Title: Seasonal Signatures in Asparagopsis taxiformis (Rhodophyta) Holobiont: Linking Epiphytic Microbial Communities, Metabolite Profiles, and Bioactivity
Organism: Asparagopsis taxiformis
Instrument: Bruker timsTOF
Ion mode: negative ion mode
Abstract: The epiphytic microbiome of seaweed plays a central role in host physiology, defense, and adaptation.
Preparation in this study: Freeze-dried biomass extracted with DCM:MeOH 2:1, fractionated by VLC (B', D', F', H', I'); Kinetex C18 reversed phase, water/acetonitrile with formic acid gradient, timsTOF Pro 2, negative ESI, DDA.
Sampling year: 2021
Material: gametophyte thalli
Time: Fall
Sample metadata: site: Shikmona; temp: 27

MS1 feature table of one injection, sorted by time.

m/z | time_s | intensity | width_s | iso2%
197.1545 | 432 | 7.1e3 | 7 | -
351.2173 | 432 | 7.0e3 | 8 | -
936.4250 | 432 | 6.8e3 | 8 | 95
934.4275 | 432 | 4.6e3 | 8 | -
940.4218 | 432 | 4.1e3 | 8 | -
642.7284 | 432 | 3.0e3 | 9 | -
627.0349 | 432 | 1.7e3 | 9 | -
318.7414 | 432 | 1.6e3 | 10 | -
670.5963 | 433 | 4.0e3 | 13 | -
674.5931 | 433 | 3.2e3 | 10 | -
702.8927 | 433 | 3.0e3 | 19 | -
668.5994 | 433 | 2.4e3 | 11 | -
366.7467 | 433 | 1.8e3 | 35 | -
217.0031 | 433 | 1.4e3 | 32 | -
672.5947 | 434 | 4.1e3 | 13 | -
419.3529 | 434 | 4.0e3 | 6 | -
688.6529 | 434 | 3.8e3 | 9 | -
642.7058 | 434 | 3.2e3 | 10 | -
686.6556 | 434 | 2.6e3 | 10 | -
508.6560 | 434 | 2.4e3 | 9 | -
690.6509 | 434 | 2.3e3 | 8 | -
594.6072 | 434 | 2.0e3 | 6 | -
780.7921 | 434 | 2.0e3 | 16 | -
294.7616 | 434 | 1.9e3 | 15 | -
646.7029 | 434 | 1.7e3 | 7 | -
672.9704 | 434 | 1.5e3 | 14 | -
170.8855 | 434 | 1.4e3 | 8 | -
284.7407 | 434 | 1.3e3 | 6 | -
418.6608 | 436 | 6.3e3 | 9 | -
420.6587 | 436 | 6.0e3 | 9 | -
331.2313 | 436 | 5.3e3 | 11 | -
712.5480 | 436 | 3.5e3 | 15 | -
547.1103 | 436 | 3.0e3 | 12 | -
704.8945 | 436 | 2.6e3 | 19 | -
416.6628 | 436 | 2.5e3 | 10 | -
492.6432 | 436 | 2.4e3 | 6 | -
417.3042 | 436 | 2.4e3 | 8 | -
366.7271 | 436 | 2.3e3 | 13 | -
422.6565 | 436 | 2.2e3 | 6 | -
490.6463 | 436 | 2.1e3 | 6 | -
